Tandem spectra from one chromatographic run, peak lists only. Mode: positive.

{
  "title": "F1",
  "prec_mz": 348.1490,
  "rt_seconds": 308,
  "peaks": {"95.0175": 119, "114.9498": 140, "135.9475": 119, "147.0740": 123, "227.8729": 121, "233.1900": 579, "237.1450": 136, "244.0953": 119, "331.1383": 123, "348.1480": 999}
}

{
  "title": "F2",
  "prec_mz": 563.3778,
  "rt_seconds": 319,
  "peaks": {"130.9987": 100, "136.0845": 102, "165.0975": 103, "218.1338": 106, "282.0300": 125, "317.1491": 105, "343.9799": 100, "403.9402": 110, "452.1633": 119, "563.3788": 999}
}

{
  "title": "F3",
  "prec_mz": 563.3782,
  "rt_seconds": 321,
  "peaks": {"91.0944": 113, "130.9964": 105, "167.0239": 133, "229.1634": 162, "234.1973": 107, "237.9173": 112, "370.2534": 126, "451.1490": 136, "452.1661": 233, "563.3775": 999}
}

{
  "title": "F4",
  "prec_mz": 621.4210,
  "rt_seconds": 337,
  "peaks": {"131.0032": 116, "132.1043": 118, "168.0686": 115, "169.0183": 104, "174.1086": 112, "232.1634": 105, "362.2831": 113, "478.6664": 116, "540.0146": 132, "621.4177": 999}
}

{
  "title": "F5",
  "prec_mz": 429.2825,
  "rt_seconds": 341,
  "peaks": {"108.0303": 148, "133.0630": 169, "134.0698": 160, "149.0124": 233, "177.0085": 148, "186.9867": 148, "216.1301": 157, "219.1007": 162, "260.0063": 162, "429.2835": 999}
}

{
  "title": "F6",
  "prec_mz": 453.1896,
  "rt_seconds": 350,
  "peaks": {"188.1438": 89, "194.0935": 95, "231.0954": 95, "231.1710": 92, "244.9629": 95, "251.7769": 103, "293.1273": 127, "303.0563": 90, "303.1204": 119, "453.1877": 999}
}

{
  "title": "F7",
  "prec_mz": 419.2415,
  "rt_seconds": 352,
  "peaks": {"131.0031": 124, "139.0407": 87, "189.0636": 87, "202.0695": 84, "289.0092": 148, "313.7346": 87, "319.0030": 104, "357.1776": 93, "362.8959": 87, "419.2406": 999}
}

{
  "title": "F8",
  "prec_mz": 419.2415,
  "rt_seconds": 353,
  "peaks": {"120.0849": 156, "221.1859": 145, "232.9970": 145, "250.9635": 162, "289.0107": 288, "295.1180": 149, "311.0749": 223, "320.9995": 292, "341.2090": 149, "419.2410": 999}
}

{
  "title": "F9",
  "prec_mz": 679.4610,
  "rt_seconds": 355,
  "peaks": {"175.0962": 73, "200.1047": 92, "363.1612": 70, "399.1717": 88, "419.2400": 67, "435.2527": 80, "437.1811": 73, "569.9018": 74, "597.9389": 73, "679.4577": 999}
}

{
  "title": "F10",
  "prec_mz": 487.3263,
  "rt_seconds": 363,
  "peaks": {"162.0894": 104, "167.0545": 96, "248.0588": 96, "266.8915": 115, "301.0934": 106, "342.1274": 139, "369.2629": 96, "445.2724": 179, "454.2384": 98, "487.3235": 999}
}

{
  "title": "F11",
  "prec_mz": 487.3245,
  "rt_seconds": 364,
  "peaks": {"177.1299": 137, "187.1032": 117, "207.0704": 101, "246.1555": 114, "268.1300": 106, "341.2084": 112, "372.9734": 103, "404.3350": 103, "471.0196": 133, "487.3227": 999}
}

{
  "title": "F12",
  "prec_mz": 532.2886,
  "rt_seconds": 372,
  "peaks": {"119.0870": 142, "132.0128": 91, "135.0219": 100, "297.0503": 91, "303.1243": 92, "372.2060": 101, "422.2942": 100, "437.1948": 999, "438.1946": 986, "439.2005": 214}
}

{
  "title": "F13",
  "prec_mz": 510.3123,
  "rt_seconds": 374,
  "peaks": {"102.0912": 160, "111.0468": 98, "116.0717": 86, "123.1229": 84, "162.0968": 87, "384.1938": 92, "389.1505": 91, "399.2697": 170, "400.2693": 103, "510.3116": 999}
}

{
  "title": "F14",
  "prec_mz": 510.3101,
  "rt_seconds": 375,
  "peaks": {"100.0766": 161, "120.0825": 151, "138.1302": 158, "202.8810": 189, "276.0422": 182, "391.4087": 177, "399.2662": 242, "411.1831": 186, "471.0671": 154, "510.3138": 999}
}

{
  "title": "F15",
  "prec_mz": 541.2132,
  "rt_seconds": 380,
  "peaks": {"204.1087": 132, "218.9794": 150, "269.2409": 114, "270.1858": 148, "272.0272": 123, "272.1992": 244, "272.2534": 135, "273.1999": 193, "433.1928": 121, "541.2142": 999}
}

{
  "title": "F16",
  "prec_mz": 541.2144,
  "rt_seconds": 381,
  "peaks": {"120.0956": 139, "146.0894": 122, "270.1850": 199, "271.1834": 236, "272.2017": 221, "301.1100": 134, "301.7695": 130, "317.0489": 126, "331.2028": 124, "541.2145": 999}
}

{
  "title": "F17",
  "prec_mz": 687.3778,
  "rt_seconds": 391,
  "peaks": {"317.1428": 50, "323.1559": 57, "335.1522": 324, "336.1602": 42, "353.1624": 186, "409.1902": 999, "410.1924": 292, "411.1985": 39, "595.3309": 53, "596.3340": 46}
}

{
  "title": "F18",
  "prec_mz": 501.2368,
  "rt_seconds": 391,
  "peaks": {"105.0365": 175, "110.0776": 188, "111.0803": 173, "207.1561": 210, "317.1435": 270, "322.3093": 179, "335.1545": 999, "336.1570": 246, "353.1657": 485, "409.1900": 691}
}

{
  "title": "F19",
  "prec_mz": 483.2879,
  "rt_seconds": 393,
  "peaks": {"107.0481": 147, "149.0611": 123, "205.1292": 136, "261.0805": 174, "290.2066": 133, "335.1535": 118, "353.1273": 903, "354.1266": 278, "409.1904": 999, "410.1879": 180}
}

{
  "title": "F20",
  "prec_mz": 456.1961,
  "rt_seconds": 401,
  "peaks": {"116.0631": 154, "119.0864": 161, "140.0719": 158, "282.2832": 301, "296.2076": 176, "313.2744": 999, "314.2794": 319, "399.6552": 161, "419.6816": 172, "456.1922": 922}
}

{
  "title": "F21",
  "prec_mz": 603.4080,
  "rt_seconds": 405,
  "peaks": {"109.0637": 103, "218.0659": 110, "237.9814": 103, "263.0601": 83, "506.1897": 83, "530.2351": 129, "531.2373": 95, "541.2291": 133, "542.2275": 93, "603.4078": 999}
}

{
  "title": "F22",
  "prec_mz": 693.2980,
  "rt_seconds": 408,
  "peaks": {"109.0658": 132, "215.9868": 134, "304.9381": 140, "322.0888": 138, "326.1114": 136, "377.2707": 120, "520.8574": 136, "621.2813": 182, "635.2877": 126, "693.2966": 999}
}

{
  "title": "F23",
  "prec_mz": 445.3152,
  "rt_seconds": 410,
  "peaks": {"112.0295": 140, "123.1117": 134, "140.0717": 134, "199.1104": 123, "256.1102": 123, "302.9707": 144, "333.1491": 134, "349.0120": 127, "429.2927": 148, "445.3144": 999}
}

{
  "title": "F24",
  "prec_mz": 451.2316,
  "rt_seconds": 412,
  "peaks": {"148.0740": 101, "149.0068": 106, "168.9848": 124, "171.0064": 117, "198.9032": 104, "341.1175": 117, "387.1424": 104, "406.2248": 172, "449.1860": 114, "451.2299": 999}
}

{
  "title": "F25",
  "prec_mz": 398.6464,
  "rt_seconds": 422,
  "peaks": {"215.8993": 490, "267.1582": 435, "302.1157": 484, "307.1606": 521, "339.1265": 729, "340.1341": 638, "347.1431": 478, "356.1493": 466, "361.1389": 999, "362.1230": 533}
}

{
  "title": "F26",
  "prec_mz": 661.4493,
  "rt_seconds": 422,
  "peaks": {"130.0471": 187, "219.1567": 158, "289.0809": 143, "297.2562": 145, "361.1639": 190, "376.2423": 197, "531.2715": 153, "627.5854": 158, "651.9406": 138, "661.4489": 999}
}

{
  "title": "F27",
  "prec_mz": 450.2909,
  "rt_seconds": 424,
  "peaks": {"99.0632": 79, "158.0930": 76, "174.9569": 73, "184.1407": 88, "241.1633": 71, "301.1773": 71, "314.1717": 68, "421.2522": 179, "423.2483": 71, "450.2903": 999}
}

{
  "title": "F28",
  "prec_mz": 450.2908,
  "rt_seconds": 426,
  "peaks": {"136.9297": 64, "164.9274": 72, "171.0790": 83, "181.1236": 67, "235.1715": 70, "262.9409": 73, "301.1659": 87, "367.1496": 67, "422.2619": 67, "450.2900": 999}
}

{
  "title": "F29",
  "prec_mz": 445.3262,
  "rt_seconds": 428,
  "peaks": {"87.0459": 369, "176.0417": 454, "202.9657": 738, "220.9673": 363, "233.1760": 369, "236.1274": 999, "309.2333": 358, "336.1426": 573, "389.2413": 363, "406.1663": 449}
}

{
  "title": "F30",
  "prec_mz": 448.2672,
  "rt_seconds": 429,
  "peaks": {"99.0829": 903, "124.1230": 915, "147.0669": 999, "238.8104": 915, "334.1261": 831, "336.1299": 963, "339.1522": 758, "378.9834": 758, "396.1907": 795, "398.3620": 855}
}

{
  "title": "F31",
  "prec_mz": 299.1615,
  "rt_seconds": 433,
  "peaks": {"121.0301": 338, "125.0609": 382, "145.0514": 289, "158.1929": 500, "159.0699": 999, "172.0764": 363, "184.0706": 299, "186.0881": 299, "196.0704": 318, "213.0260": 284}
}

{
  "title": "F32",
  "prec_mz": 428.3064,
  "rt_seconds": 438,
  "peaks": {"82.9502": 34, "109.0680": 38, "145.9986": 35, "192.0632": 32, "196.0871": 38, "235.9254": 33, "384.2460": 199, "385.2488": 77, "398.2570": 34, "428.3068": 999}
}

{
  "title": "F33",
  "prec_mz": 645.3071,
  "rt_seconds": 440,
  "peaks": {"315.1630": 211, "337.2335": 201, "373.2204": 278, "384.1330": 201, "471.9148": 201, "529.2250": 406, "530.2280": 326, "642.2772": 600, "643.2925": 587, "645.3028": 999}
}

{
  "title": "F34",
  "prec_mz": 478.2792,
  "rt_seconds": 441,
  "peaks": {"97.1044": 127, "157.1248": 98, "179.1070": 187, "181.1079": 101, "222.1089": 142, "414.4764": 116, "422.2178": 216, "443.7217": 104, "475.1981": 98, "478.2792": 999}
}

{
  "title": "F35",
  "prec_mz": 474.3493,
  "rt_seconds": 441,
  "peaks": {"108.0892": 999, "115.0780": 690, "135.0271": 670, "138.0816": 610, "167.9915": 630, "284.1977": 730, "327.2330": 679, "355.2311": 849, "360.1299": 859, "447.4858": 710}
}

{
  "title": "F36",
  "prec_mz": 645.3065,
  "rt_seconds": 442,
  "peaks": {"350.8200": 182, "528.2321": 199, "530.2338": 364, "541.2142": 288, "541.2416": 208, "542.2252": 206, "642.2862": 999, "643.2902": 688, "643.3872": 189, "645.3044": 635}
}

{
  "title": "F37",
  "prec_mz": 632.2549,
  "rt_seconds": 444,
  "peaks": {"228.0862": 86, "234.9004": 83, "317.1205": 125, "353.2624": 83, "379.1704": 109, "442.1454": 83, "503.3183": 93, "543.2853": 93, "561.2969": 95, "632.2542": 999}
}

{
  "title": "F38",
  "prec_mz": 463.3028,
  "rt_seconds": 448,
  "peaks": {"110.0749": 134, "172.0579": 138, "178.9868": 154, "181.0459": 142, "293.2016": 136, "296.9031": 134, "355.2039": 140, "374.6608": 136, "460.3511": 156, "463.3035": 999}
}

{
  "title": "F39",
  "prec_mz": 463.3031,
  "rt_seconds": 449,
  "peaks": {"95.0853": 132, "155.0674": 138, "168.0374": 130, "215.0881": 138, "317.1273": 130, "334.7801": 122, "337.1584": 159, "337.2069": 130, "355.0878": 124, "463.3023": 999}
}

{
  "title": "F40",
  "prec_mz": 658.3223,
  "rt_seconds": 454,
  "peaks": {"113.1349": 168, "139.0737": 168, "149.0966": 170, "216.0980": 183, "218.9360": 145, "528.2150": 150, "534.2770": 160, "573.3956": 148, "655.2790": 163, "658.3212": 999}
}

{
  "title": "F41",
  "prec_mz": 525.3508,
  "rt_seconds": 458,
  "peaks": {"175.1343": 182, "184.9437": 160, "236.1147": 128, "293.2021": 135, "389.2577": 153, "431.2064": 146, "449.2310": 135, "522.8401": 135, "523.1605": 150, "525.3547": 999}
}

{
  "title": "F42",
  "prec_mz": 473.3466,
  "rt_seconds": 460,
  "peaks": {"163.0705": 81, "187.1498": 81, "207.1360": 76, "232.1391": 71, "345.1975": 81, "361.1185": 79, "382.6610": 80, "417.2893": 83, "435.2198": 70, "473.3460": 999}
}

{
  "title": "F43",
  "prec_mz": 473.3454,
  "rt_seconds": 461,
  "peaks": {"125.0563": 108, "175.0936": 85, "178.0919": 99, "183.1169": 86, "209.0838": 85, "269.1535": 82, "276.1549": 101, "363.1954": 119, "414.2558": 84, "473.3446": 999}
}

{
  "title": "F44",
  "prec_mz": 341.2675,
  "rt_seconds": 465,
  "peaks": {"145.0514": 95, "149.1039": 140, "172.0870": 113, "174.1245": 113, "176.0763": 110, "183.9062": 125, "186.0882": 92, "222.0975": 118, "288.1760": 145, "341.2677": 999}
}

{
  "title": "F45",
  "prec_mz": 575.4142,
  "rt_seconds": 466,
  "peaks": {"85.0619": 116, "115.0545": 101, "193.0951": 119, "193.1227": 145, "297.2361": 113, "337.2186": 103, "347.6769": 113, "386.2629": 100, "463.2272": 116, "575.4148": 999}
}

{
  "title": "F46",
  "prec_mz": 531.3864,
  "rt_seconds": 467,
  "peaks": {"171.0687": 76, "183.1116": 77, "238.1473": 75, "263.1894": 76, "287.1878": 77, "399.2195": 75, "472.2610": 112, "474.2756": 111, "529.3624": 114, "531.3848": 999}
}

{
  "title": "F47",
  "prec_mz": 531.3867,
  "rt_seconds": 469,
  "peaks": {"79.0572": 130, "153.1252": 166, "154.9715": 128, "232.1268": 133, "253.1347": 126, "280.1565": 234, "293.1765": 124, "349.9558": 124, "504.7372": 130, "531.3857": 999}
}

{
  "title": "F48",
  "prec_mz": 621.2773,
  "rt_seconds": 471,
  "peaks": {"204.9253": 99, "264.1578": 108, "290.2030": 98, "291.2128": 131, "436.0620": 101, "540.0009": 105, "619.0884": 110, "619.2632": 206, "619.4392": 505, "621.2754": 999}
}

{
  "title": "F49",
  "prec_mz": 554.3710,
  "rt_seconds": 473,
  "peaks": {"89.0643": 151, "175.1303": 189, "179.1076": 137, "232.0935": 125, "290.2094": 999, "381.2660": 161, "407.2804": 189, "411.2965": 119, "529.3528": 137, "554.3736": 691}
}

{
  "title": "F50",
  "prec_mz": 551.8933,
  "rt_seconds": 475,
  "peaks": {"117.0940": 417, "175.1349": 412, "195.1529": 412, "233.1732": 448, "313.2027": 426, "376.2503": 457, "389.2485": 560, "492.2742": 417, "548.3165": 403, "549.3205": 999}
}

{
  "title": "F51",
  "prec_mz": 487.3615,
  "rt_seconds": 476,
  "peaks": {"98.8598": 108, "105.0370": 110, "149.0556": 96, "150.0620": 96, "176.9957": 96, "245.9725": 105, "293.1754": 102, "313.2286": 120, "431.9836": 120, "487.3632": 999}
}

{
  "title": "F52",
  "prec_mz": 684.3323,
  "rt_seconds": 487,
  "peaks": {"111.1161": 148, "118.0890": 182, "141.1607": 150, "233.0757": 159, "253.1220": 143, "292.1304": 155, "325.2645": 141, "377.2312": 185, "437.1789": 164, "684.3350": 999}
}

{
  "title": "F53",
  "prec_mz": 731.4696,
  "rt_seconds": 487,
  "peaks": {"134.0213": 88, "183.1006": 83, "305.0316": 97, "313.2804": 96, "377.2298": 999, "377.3001": 125, "378.2335": 161, "378.3012": 98, "404.4272": 91, "725.4934": 91}
}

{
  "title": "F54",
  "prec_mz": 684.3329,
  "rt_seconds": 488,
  "peaks": {"135.0059": 129, "178.9817": 124, "271.0746": 135, "294.3126": 167, "340.1449": 147, "353.2699": 131, "459.1666": 142, "602.3754": 156, "623.3243": 126, "684.3347": 999}
}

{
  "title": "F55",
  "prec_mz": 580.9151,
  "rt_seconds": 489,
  "peaks": {"117.0909": 999, "175.1320": 723, "215.1447": 655, "233.1746": 500, "244.1652": 850, "371.2440": 477, "379.1692": 620, "380.1739": 775, "445.2837": 643, "447.2964": 488}
}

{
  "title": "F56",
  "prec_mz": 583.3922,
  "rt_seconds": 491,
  "peaks": {"117.0956": 86, "175.1309": 89, "186.1253": 132, "206.1377": 112, "215.1417": 111, "233.1745": 82, "389.2532": 81, "429.2813": 119, "563.3676": 89, "583.3930": 999}
}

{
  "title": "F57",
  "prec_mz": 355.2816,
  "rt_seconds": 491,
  "peaks": {"111.0845": 176, "121.0670": 163, "159.0703": 352, "172.0762": 264, "186.0945": 171, "214.1232": 192, "295.1107": 197, "298.1201": 225, "324.3363": 181, "355.2817": 999}
}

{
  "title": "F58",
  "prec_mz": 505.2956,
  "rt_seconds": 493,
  "peaks": {"110.0750": 693, "169.0492": 703, "295.0667": 724, "304.1887": 999, "387.3140": 643, "411.1353": 652, "413.1855": 601, "416.3555": 601, "447.2621": 673, "467.6869": 612}
}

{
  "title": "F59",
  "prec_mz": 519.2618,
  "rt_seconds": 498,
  "peaks": {"158.9711": 112, "163.0726": 169, "173.1311": 131, "267.9802": 114, "349.2714": 114, "407.1646": 160, "415.9776": 109, "418.6579": 110, "517.3792": 114, "519.2648": 999}
}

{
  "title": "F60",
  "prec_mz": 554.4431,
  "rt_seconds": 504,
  "peaks": {"160.1037": 122, "196.1537": 129, "283.2626": 327, "315.0881": 140, "340.3192": 999, "341.3165": 238, "363.2557": 127, "495.2923": 134, "532.2198": 118, "554.4373": 307}
}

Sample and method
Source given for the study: Homo sapiens
Acquired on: maXis
Preparation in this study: Isolates grown on Todd Hewitt agar plates, extracted and analyzed by LC-MS on a maXis qTOF.
Material: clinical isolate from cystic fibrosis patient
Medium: Todd Hewitt agar
Dataset: CF Strains Todd Hewitt Agar
Repository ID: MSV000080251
